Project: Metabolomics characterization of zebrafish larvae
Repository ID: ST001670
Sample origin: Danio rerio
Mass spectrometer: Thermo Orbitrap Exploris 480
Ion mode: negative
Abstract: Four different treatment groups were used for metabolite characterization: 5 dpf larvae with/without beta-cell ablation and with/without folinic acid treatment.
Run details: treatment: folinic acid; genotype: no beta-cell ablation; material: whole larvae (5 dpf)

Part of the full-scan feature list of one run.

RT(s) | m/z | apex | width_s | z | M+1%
136 | 129.019 | 1.5e5 | 5 | - | -
136 | 630.485 | 1.2e5 | 5 | - | -
136 | 668.400 | 1.2e5 | 2 | - | -
136 | 263.165 | 9.9e4 | 4 | - | -
136 | 132.900 | 8.7e4 | 14 | - | -
136 | 174.982 | 8.6e4 | 10 | - | -
136 | 267.071 | 7.6e4 | 5 | - | -
136 | 416.022 | 6.3e4 | 3 | - | -
136 | 277.144 | 5.7e4 | 5 | - | -
136 | 200.986 | 5.4e4 | 18 | - | -
137 | 534.299 | 5.9e5 | 5 | 1 | 25
137 | 290.050 | 4.6e5 | 5 | 1 | 14
137 | 158.061 | 3.8e5 | 6 | - | -
137 | 315.197 | 3.4e5 | 7 | 1 | 29
137 | 233.155 | 3.4e5 | 9 | 1 | 15
137 | 166.040 | 3.3e5 | 5 | - | -
137 | 211.134 | 3.1e5 | 6 | - | -
137 | 224.027 | 3.0e5 | 11 | 1 | 18
137 | 388.180 | 2.9e5 | 7 | 1 | 16
137 | 279.160 | 2.7e5 | 8 | 1 | 20
137 | 193.087 | 2.7e5 | 6 | - | -
137 | 616.277 | 2.7e5 | 4 | 1 | 34
137 | 293.050 | 2.6e5 | 4 | - | -
137 | 269.176 | 2.5e5 | 12 | - | -
137 | 297.171 | 2.2e5 | 9 | - | -
137 | 295.155 | 2.2e5 | 6 | - | -
137 | 371.066 | 2.2e5 | 6 | 1 | 29
137 | 149.010 | 2.2e5 | 8 | - | -
137 | 403.234 | 2.1e5 | 9 | - | -
137 | 447.064 | 2.0e5 | 6 | 1 | 31
137 | 191.108 | 1.9e5 | 18 | - | -
137 | 220.088 | 1.8e5 | 5 | - | -
137 | 221.082 | 1.8e5 | 6 | - | -
137 | 241.108 | 1.7e5 | 5 | - | -
137 | 91.022 | 1.7e5 | 4 | - | -
137 | 317.212 | 1.7e5 | 7 | - | -
137 | 301.238 | 1.5e5 | 8 | - | -
137 | 307.155 | 1.4e5 | 6 | - | -
137 | 307.192 | 1.4e5 | 7 | - | -
137 | 528.069 | 1.3e5 | 3 | - | -
137 | 793.502 | 1.1e5 | 12 | - | -
137 | 339.181 | 1.0e5 | 9 | - | -
137 | 356.084 | 1.0e5 | 4 | - | -
137 | 315.058 | 1.0e5 | 7 | - | -
137 | 132.827 | 9.5e4 | 5 | - | -
137 | 372.166 | 9.1e4 | 6 | - | -
137 | 327.181 | 9.1e4 | 14 | - | -
137 | 345.032 | 9.0e4 | 5 | - | -
137 | 280.086 | 8.6e4 | 5 | - | -
137 | 179.071 | 8.1e4 | 7 | - | -
137 | 213.092 | 8.0e4 | 5 | - | -
137 | 324.181 | 7.7e4 | 5 | - | -
137 | 599.288 | 7.5e4 | 3 | - | -
137 | 210.150 | 7.4e4 | 5 | - | -
137 | 237.150 | 6.8e4 | 14 | - | -
137 | 543.263 | 6.6e4 | 4 | - | -
137 | 276.161 | 6.4e4 | 5 | - | -
137 | 369.192 | 6.4e4 | 8 | - | -
137 | 631.225 | 5.9e4 | 5 | - | -
137 | 419.050 | 5.7e4 | 6 | - | -
137 | 285.065 | 5.4e4 | 6 | - | -
137 | 285.171 | 5.4e4 | 16 | - | -
137 | 394.227 | 5.3e4 | 8 | - | -
137 | 292.122 | 4.3e5 | 6 | 1 | 14
137 | 157.123 | 3.9e5 | 5 | 1 | 15
137 | 234.081 | 2.8e5 | 8 | - | -
137 | 225.025 | 2.2e5 | 5 | - | -
137 | 282.066 | 1.8e5 | 5 | - | -
137 | 755.607 | 1.7e5 | 11 | - | -
137 | 153.129 | 9.4e4 | 5 | - | -
137 | 266.070 | 8.4e4 | 6 | - | -
137 | 312.190 | 6.8e4 | 12 | - | -
137 | 199.018 | 6.2e4 | 6 | - | -
138 | 183.103 | 4.0e5 | 6 | - | -
138 | 138.020 | 2.0e5 | 5 | - | -
138 | 110.976 | 1.9e5 | 8 | - | -
138 | 162.914 | 1.4e5 | 5 | - | -
138 | 299.242 | 1.3e5 | 10 | - | -
138 | 206.155 | 1.2e5 | 6 | - | -
138 | 112.015 | 9.4e4 | 9 | - | -
138 | 299.223 | 9.2e4 | 13 | - | -
138 | 257.212 | 8.2e4 | 8 | - | -
138 | 248.166 | 8.2e4 | 5 | - | -
138 | 115.921 | 6.3e4 | 16 | - | -
138 | 352.177 | 5.9e4 | 5 | - | -
138 | 480.245 | 5.7e4 | 4 | - | -
138 | 219.103 | 5.4e4 | 3 | - | -
139 | 283.109 | 5.0e5 | 5 | 1 | 15
139 | 195.103 | 9.8e4 | 9 | - | -
139 | 280.122 | 8.9e4 | 8 | - | -
139 | 315.012 | 8.6e4 | 4 | - | -
139 | 302.088 | 7.3e4 | 7 | - | -
139 | 124.984 | 7.1e4 | 5 | - | -
139 | 227.165 | 3.2e5 | 10 | - | -
139 | 373.045 | 3.1e5 | 9 | - | -
139 | 448.174 | 1.4e5 | 5 | - | -
139 | 316.122 | 1.4e5 | 5 | - | -
139 | 173.495 | 1.2e5 | 7 | - | -
139 | 554.203 | 9.1e4 | 7 | - | -
139 | 198.122 | 8.4e4 | 5 | - | -
139 | 466.229 | 6.8e4 | 6 | - | -
139 | 196.134 | 6.4e4 | 4 | - | -
139 | 401.218 | 5.8e4 | 11 | - | -
139 | 251.071 | 5.6e4 | 3 | - | -
139 | 197.061 | 5.5e4 | 6 | - | -
140 | 254.049 | 3.8e5 | 6 | 1 | 16
140 | 169.087 | 3.0e5 | 7 | - | -
140 | 332.038 | 2.0e5 | 7 | - | -
140 | 253.087 | 1.8e5 | 9 | - | -
140 | 243.197 | 1.5e5 | 7 | - | -
140 | 215.346 | 1.5e5 | 5 | - | -
140 | 347.996 | 1.4e5 | 5 | - | -
140 | 454.051 | 1.1e5 | 5 | - | -
140 | 97.612 | 9.9e4 | 4 | - | -
140 | 444.206 | 6.1e4 | 4 | - | -
140 | 393.134 | 6.1e4 | 3 | - | -
141 | 209.155 | 5.6e5 | 7 | 1 | 14
141 | 241.145 | 3.8e5 | 9 | - | -
141 | 756.611 | 3.6e5 | 11 | - | -
141 | 428.184 | 2.4e5 | 7 | 1 | 35
141 | 852.482 | 2.3e5 | 7 | 1 | 49
141 | 199.134 | 2.1e5 | 12 | - | -
141 | 182.046 | 1.3e5 | 7 | - | -
141 | 452.214 | 9.1e4 | 7 | - | -
141 | 431.184 | 8.7e4 | 3 | - | -
141 | 221.118 | 8.3e4 | 5 | - | -
141 | 155.071 | 8.3e4 | 12 | - | -
141 | 202.091 | 6.0e4 | 19 | - | -
141 | 243.087 | 5.9e4 | 5 | - | -
142 | 249.088 | 2.2e5 | 5 | - | -
142 | 190.949 | 6.1e4 | 7 | - | -
143 | 757.614 | 6.1e5 | 11 | - | -
143 | 220.065 | 5.9e5 | 7 | - | -
143 | 444.188 | 5.7e5 | 5 | 1 | 21
143 | 491.207 | 5.0e5 | 8 | 1 | 37
143 | 389.218 | 4.5e5 | 8 | 1 | 22
143 | 300.055 | 3.9e5 | 5 | - | -
143 | 211.098 | 3.6e5 | 10 | - | -
143 | 328.043 | 3.4e5 | 5 | - | -
143 | 263.023 | 2.0e5 | 5 | - | -
143 | 192.067 | 1.9e5 | 5 | - | -
143 | 194.906 | 1.9e5 | 3 | - | -
143 | 336.149 | 1.6e5 | 7 | - | -
143 | 249.023 | 1.2e5 | 5 | - | -
143 | 158.994 | 1.1e5 | 7 | - | -
143 | 188.952 | 1.0e5 | 10 | - | -
143 | 754.604 | 9.5e4 | 12 | - | -
143 | 323.022 | 9.4e4 | 9 | - | -
143 | 313.166 | 8.1e4 | 16 | - | -
143 | 226.145 | 7.7e4 | 5 | - | -
143 | 199.098 | 7.4e4 | 22 | - | -
143 | 217.144 | 7.2e4 | 5 | - | -
143 | 252.088 | 7.1e4 | 6 | - | -
143 | 153.982 | 7.1e4 | 6 | - | -
143 | 268.155 | 7.0e4 | 10 | - | -
143 | 167.108 | 6.3e4 | 7 | - | -
143 | 160.043 | 5.6e4 | 6 | - | -
143 | 253.108 | 5.3e4 | 4 | - | -
144 | 255.160 | 3.9e5 | 5 | 1 | 14
144 | 216.031 | 3.4e5 | 5 | - | -
144 | 208.047 | 2.1e5 | 5 | - | -
144 | 444.276 | 1.7e5 | 7 | - | -
144 | 225.008 | 1.1e5 | 5 | - | -
144 | 854.493 | 8.8e4 | 7 | - | -
144 | 719.465 | 6.9e4 | 10 | 1 | 61
144 | 186.544 | 6.5e4 | 5 | - | -
144 | 745.504 | 6.4e4 | 5 | - | -
144 | 243.160 | 6.3e4 | 7 | - | -
144 | 241.039 | 3.4e5 | 4 | - | -
144 | 285.207 | 3.2e5 | 7 | 1 | 20
144 | 306.138 | 2.3e5 | 5 | - | -
144 | 364.180 | 1.6e5 | 6 | - | -
144 | 187.134 | 1.4e5 | 5 | - | -
144 | 225.062 | 1.2e5 | 5 | - | -
144 | 300.026 | 1.2e5 | 5 | - | -
144 | 397.187 | 1.1e5 | 3 | - | -
144 | 785.638 | 1.1e5 | 16 | - | -
144 | 211.046 | 9.6e4 | 4 | - | -
144 | 173.025 | 9.1e4 | 4 | - | -
144 | 378.195 | 8.5e4 | 5 | - | -
144 | 387.203 | 8.5e4 | 9 | - | -
144 | 287.045 | 6.4e4 | 4 | - | -
144 | 135.045 | 6.1e4 | 5 | - | -
144 | 374.165 | 5.9e4 | 3 | - | -
144 | 285.134 | 5.6e4 | 20 | - | -
145 | 299.027 | 6.0e5 | 5 | - | -
145 | 121.030 | 4.7e5 | 7 | - | -
145 | 209.554 | 4.5e5 | 5 | 2 | 15
145 | 294.138 | 4.4e5 | 6 | 1 | 11
145 | 144.046 | 3.5e5 | 4 | - | -
145 | 308.154 | 3.4e5 | 8 | - | -
145 | 269.249 | 2.0e5 | 15 | - | -
145 | 380.033 | 1.4e5 | 5 | - | -
145 | 354.059 | 9.9e4 | 5 | - | -
145 | 318.175 | 9.3e4 | 5 | - | -
145 | 307.264 | 9.2e4 | 14 | - | -
145 | 334.133 | 9.0e4 | 5 | - | -
145 | 830.497 | 8.9e4 | 7 | - | -
145 | 503.207 | 8.9e4 | 5 | - | -
145 | 164.035 | 8.8e4 | 5 | - | -
